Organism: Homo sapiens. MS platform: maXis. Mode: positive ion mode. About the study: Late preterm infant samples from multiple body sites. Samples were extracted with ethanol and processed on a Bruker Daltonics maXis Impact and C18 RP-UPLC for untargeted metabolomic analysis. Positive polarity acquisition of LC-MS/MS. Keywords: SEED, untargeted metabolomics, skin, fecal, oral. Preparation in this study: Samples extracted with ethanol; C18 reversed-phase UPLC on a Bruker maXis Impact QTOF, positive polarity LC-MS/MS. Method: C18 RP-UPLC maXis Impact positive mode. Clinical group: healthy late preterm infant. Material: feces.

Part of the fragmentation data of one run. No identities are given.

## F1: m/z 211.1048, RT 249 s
STRONG (10-100%)	105.0377; 149.0656; 95.0523
WEAK (0-10%)	93.0720; 77.0399; 105.0731; 106.0405; 150.0679; 95.0882

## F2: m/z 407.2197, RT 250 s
STRONG (10-100%)	407.2176; 251.1353; 405.2033; 293.1462; 405.2411; 237.1685; 389.2100; 233.1260
WEAK (0-10%)	97.0694; 125.1014

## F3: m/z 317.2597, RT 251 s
STRONG (10-100%)	149.0655; 105.0372; 150.0687
WEAK (0-10%)	159.1221; 161.1394; 199.1557; 106.0408; 133.1066; 281.2374; 147.1221

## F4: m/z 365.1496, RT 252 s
STRONG (10-100%)	363.1916; 365.1469; 249.1564; 123.0851; 125.1014; 97.1060; 195.1066; 107.0895; 145.1060; 155.1126

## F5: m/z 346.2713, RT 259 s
STRONG (10-100%)	127.1160; 123.0848; 193.1664; 211.1776; 149.1012; 155.1120; 293.2218; 275.2111; 125.1010; 189.1343

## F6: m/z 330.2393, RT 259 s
STRONG (10-100%)	149.0650; 209.1246; 105.0375; 125.0632; 127.1157
WEAK (0-10%)	163.1185; 181.1293; 191.1132; 295.2007; 150.0684

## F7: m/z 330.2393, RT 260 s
STRONG (10-100%)	149.0651; 209.1246; 125.0637; 105.0371; 191.1134; 127.1158; 163.1175; 181.1289
WEAK (0-10%)	277.1890; 210.1264

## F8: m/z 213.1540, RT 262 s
STRONG (10-100%)	105.0373; 149.0652; 106.0406; 95.0524
WEAK (0-10%)	77.0412; 150.0664; 93.0742; 107.0881

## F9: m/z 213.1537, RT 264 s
STRONG (10-100%)	105.0370; 149.0644; 95.0511; 106.0401
WEAK (0-10%)	77.0411; 150.0690; 135.1206; 119.0895; 105.0720

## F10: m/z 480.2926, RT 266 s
STRONG (10-100%)	163.0809; 105.0366; 126.0251; 477.2668; 164.0842; 462.2837; 464.2944; 239.1359
WEAK (0-10%)	337.2630; 105.0734

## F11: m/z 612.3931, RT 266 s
STRONG (10-100%)	204.0930; 138.0593; 126.0584; 186.0820; 168.0712; 144.0704; 180.1090; 355.2766
WEAK (0-10%)	133.0896; 89.0621

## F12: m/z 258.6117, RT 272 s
STRONG (10-100%)	105.0368; 215.0296; 197.0186; 163.0806; 179.0075
WEAK (0-10%)	106.0401; 160.9960; 164.0839; 95.0517; 216.0336

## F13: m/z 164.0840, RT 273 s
STRONG (10-100%)	105.0379; 95.0518; 77.0409
WEAK (0-10%)	106.0414

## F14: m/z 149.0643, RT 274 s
STRONG (10-100%)	105.0376; 95.0512; 77.0416; 149.0646
WEAK (0-10%)	106.0410

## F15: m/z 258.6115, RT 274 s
STRONG (10-100%)	105.0366; 215.0294; 163.0803; 197.0183; 179.0071
WEAK (0-10%)	106.0401; 160.9958; 95.0523; 164.0842; 216.0330

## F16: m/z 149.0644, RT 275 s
STRONG (10-100%)	105.0375; 95.0525; 149.0638; 77.0404; 106.0471

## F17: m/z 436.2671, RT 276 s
STRONG (10-100%)	231.1297; 245.1447; 227.1367; 213.1180; 433.2693; 125.0997; 189.1184; 107.0880; 297.2334; 319.1624

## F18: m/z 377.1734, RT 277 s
STRONG (10-100%)	258.1101; 215.0296; 295.0946; 197.0186; 313.1055; 105.0365; 197.0898; 179.0078; 209.0748; 206.0944

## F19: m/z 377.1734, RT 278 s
STRONG (10-100%)	258.1096; 215.0295; 295.0946; 197.0181; 313.1051; 105.0363; 179.0070; 197.0892; 206.0947; 191.0644

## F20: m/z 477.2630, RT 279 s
STRONG (10-100%)	163.0803; 239.1355; 105.0363; 164.0831
WEAK (0-10%)	117.0939; 240.1378

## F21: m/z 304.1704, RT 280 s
STRONG (10-100%)	215.0294; 287.1245; 269.1147; 197.0179; 179.0065; 231.0965; 247.0909; 105.0359; 251.1029; 191.0655

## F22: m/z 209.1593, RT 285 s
STRONG (10-100%)	105.0360; 149.0638; 95.0517
WEAK (0-10%)	77.0408; 106.0405; 150.0688; 105.0702; 133.1039; 91.0549; 149.0250

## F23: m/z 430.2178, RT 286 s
STRONG (10-100%)	149.0637; 235.1393; 105.0360; 175.1165
WEAK (0-10%)	150.0684; 133.1037; 193.0913; 247.1254; 236.1429; 427.2750

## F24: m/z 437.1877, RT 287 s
STRONG (10-100%)	435.1731; 235.1381; 377.1667; 435.2818; 175.1164
WEAK (0-10%)	437.1825; 435.2511; 317.1426; 133.1051

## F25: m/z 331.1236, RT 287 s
STRONG (10-100%)	149.0634; 105.0355; 331.1231
WEAK (0-10%)	150.0662; 123.0833; 141.0952; 95.0891

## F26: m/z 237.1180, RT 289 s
STRONG (10-100%)	105.0357; 163.0796
WEAK (0-10%)	227.0650; 95.0512; 189.0475; 77.0406; 106.0383

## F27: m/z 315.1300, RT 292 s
STRONG (10-100%)	149.0630; 209.0645; 105.0358
WEAK (0-10%)	253.0927; 150.0679; 153.0724; 210.0679; 181.0681

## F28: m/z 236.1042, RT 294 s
STRONG (10-100%)	105.0360; 227.0645; 189.0481; 163.0785; 171.0361; 95.0504
WEAK (0-10%)	201.0485; 207.0597; 209.0544; 77.0413

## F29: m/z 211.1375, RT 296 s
STRONG (10-100%)	105.0359; 149.0627; 95.0508
WEAK (0-10%)	77.0392; 150.0672; 106.0371; 105.0722; 79.0573

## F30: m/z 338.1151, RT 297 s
STRONG (10-100%)	338.1177; 135.0830; 105.0708; 336.1974; 335.1882; 125.0991; 147.1175; 336.2616; 151.0780; 119.0867

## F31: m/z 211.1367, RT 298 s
STRONG (10-100%)	105.0358; 149.0631; 95.0514; 91.0559
WEAK (0-10%)	77.0414; 106.0385; 79.0560; 119.0880; 81.0709; 150.0667

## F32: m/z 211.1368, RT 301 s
STRONG (10-100%)	105.0356; 149.0625; 95.0506
WEAK (0-10%)	77.0402; 106.0390; 79.0555; 91.0549; 95.0869; 105.0707; 81.0728

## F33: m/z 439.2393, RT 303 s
STRONG (10-100%)	439.2361; 437.2661; 436.2779; 149.0622; 159.1199; 145.1006
WEAK (0-10%)	117.0723; 149.0966; 161.1003; 151.0779

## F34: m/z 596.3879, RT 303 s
STRONG (10-100%)	204.0895; 138.0577; 337.1103; 168.0686; 126.0566; 186.0800; 593.3376; 144.0680; 357.2836; 594.3482

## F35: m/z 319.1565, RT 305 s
STRONG (10-100%)	319.1572; 149.0621; 197.1174; 150.0636
WEAK (0-10%)	105.0368; 97.0656; 107.0430; 151.0680; 215.0299; 127.1137

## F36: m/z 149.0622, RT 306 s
STRONG (10-100%)	105.0362; 95.0507; 77.0409; 149.0622
WEAK (0-10%)	106.0387

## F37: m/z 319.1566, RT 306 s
STRONG (10-100%)	319.1567; 197.1187; 150.0646
WEAK (0-10%)	215.0285; 105.0352; 149.0608; 147.1194; 197.0171; 229.0777; 163.0812

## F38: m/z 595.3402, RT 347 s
STRONG (10-100%)	595.3382; 593.3295; 337.1040; 593.2915; 592.4081; 279.1561; 337.2371; 227.1270; 351.2155
WEAK (0-10%)	592.3455

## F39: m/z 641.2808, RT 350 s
STRONG (10-100%)	641.2812; 453.1783; 227.1259; 471.1871; 335.2170; 263.0789; 454.1799
WEAK (0-10%)	415.1624; 639.3333; 472.1882

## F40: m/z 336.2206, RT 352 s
STRONG (10-100%)	294.2382; 336.2210; 215.0216; 197.0087; 105.0326; 163.1106; 145.1029; 149.0593; 334.2063; 107.0854

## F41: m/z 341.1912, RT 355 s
STRONG (10-100%)	163.0748; 105.0329; 341.1944; 151.0724; 247.0850; 109.0999
WEAK (0-10%)	285.1293; 91.0546; 106.0350; 141.0913

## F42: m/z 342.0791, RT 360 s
STRONG (10-100%)	105.0323; 149.0586; 283.0245; 238.9978; 150.9831; 212.9832; 163.0732
WEAK (0-10%)	168.9929; 195.0086; 230.9930

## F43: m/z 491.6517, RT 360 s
STRONG (10-100%)	334.0935; 149.0584; 105.0324; 475.1018; 335.0967; 371.0762; 215.0209
WEAK (0-10%)	389.0872; 285.0619; 476.1050

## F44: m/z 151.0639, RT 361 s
STRONG (10-100%)	105.0337; 95.0481; 77.0378; 149.0585; 106.0369
WEAK (0-10%)	96.0516

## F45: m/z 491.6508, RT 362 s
STRONG (10-100%)	334.0933; 149.0582; 105.0323; 475.1020; 371.0768; 335.0958; 215.0205
WEAK (0-10%)	389.0869; 285.0620; 476.1042

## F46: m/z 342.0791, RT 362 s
STRONG (10-100%)	105.0325; 149.0583; 283.0245; 150.9828; 238.9982; 212.9821; 163.0739
WEAK (0-10%)	195.0090; 168.9923; 230.9930

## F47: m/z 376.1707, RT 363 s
STRONG (10-100%)	149.0580; 105.0320; 150.0614

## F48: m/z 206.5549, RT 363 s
STRONG (10-100%)	105.0329; 197.0093; 179.0001; 95.0476; 160.9896; 150.9823
WEAK (0-10%)	77.0386; 198.0114; 180.0047

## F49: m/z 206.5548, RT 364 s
STRONG (10-100%)	105.0328; 197.0102; 179.0001; 95.0480; 150.9828; 160.9906; 77.0379
WEAK (0-10%)	116.9983; 106.0359; 198.0101

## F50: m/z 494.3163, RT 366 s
STRONG (10-100%)	184.0710; 334.0916; 104.1054; 149.0578; 494.3163; 105.0317
WEAK (0-10%)	475.0996; 124.9986; 185.0737; 311.2541

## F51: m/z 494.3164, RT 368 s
STRONG (10-100%)	184.0708; 104.1049; 494.3174; 334.0920; 149.0572
WEAK (0-10%)	105.0321; 185.0747; 124.9973; 86.0943; 475.0991

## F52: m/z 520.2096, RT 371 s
STRONG (10-100%)	149.0574; 184.0703; 150.0609; 105.0316
WEAK (0-10%)	193.0829; 337.1223

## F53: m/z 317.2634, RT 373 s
STRONG (10-100%)	149.0574; 105.0314; 150.0609
WEAK (0-10%)	95.0842; 81.0686

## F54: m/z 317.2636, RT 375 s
STRONG (10-100%)	149.0570; 105.0314; 150.0608

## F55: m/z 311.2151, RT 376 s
STRONG (10-100%)	149.0571; 105.0316; 293.2050
WEAK (0-10%)	247.2051; 95.0814; 95.0475; 149.0934; 140.9940; 107.0844; 294.2103

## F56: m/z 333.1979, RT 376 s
STRONG (10-100%)	149.0571; 105.0313; 150.0613
WEAK (0-10%)	197.0088; 333.1985; 215.0190

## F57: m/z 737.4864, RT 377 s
STRONG (10-100%)	737.4875
WEAK (0-10%)	734.3065; 735.3865; 735.3148; 423.2370; 674.2774; 391.2363; 367.1520; 734.4138; 337.0970

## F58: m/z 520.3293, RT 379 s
STRONG (10-100%)	184.0696; 104.1047; 520.3296
WEAK (0-10%)	124.9983; 163.0717; 185.0722; 517.2969; 86.0941; 337.2681; 502.3148

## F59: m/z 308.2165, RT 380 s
STRONG (10-100%)	192.1346; 164.1037; 293.2039; 290.2035; 193.1380
WEAK (0-10%)	165.1080; 107.0833; 262.2116; 125.0926; 153.0883

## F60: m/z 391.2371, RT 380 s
STRONG (10-100%)	391.2367
WEAK (0-10%)	149.0548; 245.0666; 247.0811; 389.2222; 163.0743

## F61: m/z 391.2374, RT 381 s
STRONG (10-100%)	391.2380
WEAK (0-10%)	149.0564; 389.2280; 119.0470; 163.0701; 105.0291; 163.1082

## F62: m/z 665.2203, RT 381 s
STRONG (10-100%)	351.1133; 337.0980; 352.1171; 338.1013
WEAK (0-10%)	353.1192

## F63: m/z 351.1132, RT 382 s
STRONG (10-100%)	351.1151; 151.1086
WEAK (0-10%)	81.0332; 105.0683; 147.1134; 349.2261; 329.1895; 133.0990; 161.1277; 165.1232

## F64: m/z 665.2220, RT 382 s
STRONG (10-100%)	351.1132; 337.0983; 352.1174; 338.1017
WEAK (0-10%)	353.1207; 663.3979

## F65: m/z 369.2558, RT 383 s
STRONG (10-100%)	151.1088; 277.2108; 133.0980; 161.1291; 165.1238; 147.1141; 249.2159; 109.0991; 81.0308; 107.0831

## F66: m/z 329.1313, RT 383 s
STRONG (10-100%)	149.0569; 163.0718; 119.0467; 105.0314
WEAK (0-10%)	150.0603; 164.0768

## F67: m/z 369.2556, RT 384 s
STRONG (10-100%)	151.1085; 277.2102; 165.1243; 133.0977; 81.0318; 147.1148; 93.0679; 107.0831; 249.2154; 161.1298

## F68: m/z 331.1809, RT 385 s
STRONG (10-100%)	149.0564; 105.0309; 163.0714
WEAK (0-10%)	150.0591; 119.0467; 331.1826

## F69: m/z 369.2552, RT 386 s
STRONG (10-100%)	151.1082; 277.2100; 136.9969; 107.0831; 165.1238; 133.0973; 249.2161; 109.0970; 81.0310; 147.1144

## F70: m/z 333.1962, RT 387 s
STRONG (10-100%)	149.0562; 105.0305; 150.0589
WEAK (0-10%)	331.1808; 333.1945; 106.0337

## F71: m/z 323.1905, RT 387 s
STRONG (10-100%)	136.9965; 155.0064; 109.0015
WEAK (0-10%)	211.0684

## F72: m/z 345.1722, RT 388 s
STRONG (10-100%)	345.1717; 105.0315; 163.0720; 289.1104
WEAK (0-10%)	215.0385; 233.0515; 106.0352; 164.0727; 107.0806; 290.1160

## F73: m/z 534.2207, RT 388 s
STRONG (10-100%)	149.0562; 105.0311
WEAK (0-10%)	150.0596; 193.0811; 531.3527

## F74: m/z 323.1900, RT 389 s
STRONG (10-100%)	136.9961; 109.0012; 155.0069
WEAK (0-10%)	211.0688

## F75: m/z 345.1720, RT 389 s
STRONG (10-100%)	105.0310; 163.0713; 345.1731; 289.1081; 164.0746
WEAK (0-10%)	149.0536; 109.0991; 233.0479; 135.1158; 165.0744

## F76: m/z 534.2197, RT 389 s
STRONG (10-100%)	149.0565; 531.3519; 150.0589
WEAK (0-10%)	105.0311; 193.0809; 532.3529; 531.3116; 113.0581; 351.1366

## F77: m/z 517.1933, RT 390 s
STRONG (10-100%)	149.0561; 459.2383; 104.1048; 460.2389; 313.2703; 150.0606; 105.0303
WEAK (0-10%)	515.2847; 146.9765; 478.3179

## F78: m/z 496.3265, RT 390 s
STRONG (10-100%)	184.0686; 104.1040; 496.3266
WEAK (0-10%)	124.9964; 185.0719; 313.2659; 86.0941; 478.3156

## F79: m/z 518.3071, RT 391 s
STRONG (10-100%)	459.2356; 104.1035; 460.2396; 313.2652; 518.3024; 149.0551; 146.9775; 184.0690
WEAK (0-10%)	478.3168; 105.1082

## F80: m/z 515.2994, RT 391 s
STRONG (10-100%)	459.2344; 104.1044; 313.2634; 146.9784; 478.3152; 460.2423; 149.0567; 513.2683; 86.0945; 184.0672

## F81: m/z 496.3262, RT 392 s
STRONG (10-100%)	184.0686; 104.1040; 496.3262
WEAK (0-10%)	124.9961; 185.0717; 86.0940; 313.2650; 478.3147

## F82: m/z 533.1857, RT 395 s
STRONG (10-100%)	503.1232; 105.0304; 362.1178; 163.0707; 504.1262; 521.1323; 399.0988; 215.0164; 363.1193
WEAK (0-10%)	164.0741

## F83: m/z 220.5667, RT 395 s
STRONG (10-100%)	215.0170; 105.0302; 197.0072; 95.0443; 178.9962; 150.9809; 160.9866; 77.0366
WEAK (0-10%)	198.0101; 216.0206

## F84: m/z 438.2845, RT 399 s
STRONG (10-100%)	266.2762; 155.0655; 284.2878; 267.2792; 89.0570; 163.1285; 173.0765; 438.2856; 145.1179; 157.0821

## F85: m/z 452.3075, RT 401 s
STRONG (10-100%)	155.0657; 163.1286; 145.1189; 157.0810; 89.0573; 317.1875; 173.0751; 217.1019; 295.0675; 105.0301

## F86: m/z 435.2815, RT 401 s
STRONG (10-100%)	155.0656; 266.2759; 89.0562; 284.2874; 157.0806; 111.0408; 163.1288; 433.2411; 145.1179; 173.0749

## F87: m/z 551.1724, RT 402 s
STRONG (10-100%)	149.0549; 105.0293; 150.0583
WEAK (0-10%)	193.0794

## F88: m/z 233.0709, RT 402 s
STRONG (10-100%)	215.0159; 197.0062; 105.0306; 178.9954; 160.9866; 95.0450
WEAK (0-10%)	216.0202; 106.0344; 77.0358; 198.0084

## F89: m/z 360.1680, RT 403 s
STRONG (10-100%)	163.0699; 105.0298; 215.0154
WEAK (0-10%)	164.0733; 197.0058; 106.0331; 178.9957

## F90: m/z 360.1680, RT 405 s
STRONG (10-100%)	163.0697; 105.0296; 215.0151
WEAK (0-10%)	164.0731; 197.0055; 106.0328; 178.9949

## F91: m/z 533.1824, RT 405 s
STRONG (10-100%)	163.0697; 105.0295; 362.1151; 503.1196; 399.0973; 521.1292; 301.0994; 504.1222; 215.0153; 381.0873

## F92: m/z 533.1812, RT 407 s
STRONG (10-100%)	163.0696; 105.0294; 503.1192; 362.1148; 399.0972; 301.0988; 521.1293; 504.1224; 215.0148; 381.0866

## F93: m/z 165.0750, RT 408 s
STRONG (10-100%)	105.0311; 95.0455; 77.0359; 106.0337
WEAK (0-10%)	96.0490

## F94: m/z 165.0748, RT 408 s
STRONG (10-100%)	105.0307; 95.0453; 77.0355; 106.0337
WEAK (0-10%)	96.0489

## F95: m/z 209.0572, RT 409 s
STRONG (10-100%)	105.0294; 197.0047; 178.9938; 95.0450
WEAK (0-10%)	149.0523; 77.0375; 160.9857; 95.0811

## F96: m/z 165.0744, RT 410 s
STRONG (10-100%)	105.0306; 95.0452; 77.0357; 106.0345
WEAK (0-10%)	96.0490

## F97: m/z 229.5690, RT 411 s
STRONG (10-100%)	215.0146; 105.0295; 197.0053; 178.9949; 160.9845
WEAK (0-10%)	95.0462; 77.0361; 216.0186; 198.0109; 106.0341

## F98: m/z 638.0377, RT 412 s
STRONG (10-100%)	133.0809; 177.1052; 247.1970; 89.0559; 337.1923; 144.0720; 166.0851; 407.1892; 451.2128; 121.0603

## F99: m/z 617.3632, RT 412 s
STRONG (10-100%)	133.0813; 89.0562; 121.0599; 177.1058; 247.1961; 539.9867; 291.2211; 451.2115; 102.0636; 124.0756

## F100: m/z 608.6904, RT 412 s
STRONG (10-100%)	133.0810; 89.0561; 177.1059; 247.1967; 605.3990; 407.1888; 121.0606; 451.2126; 144.0713; 291.2210
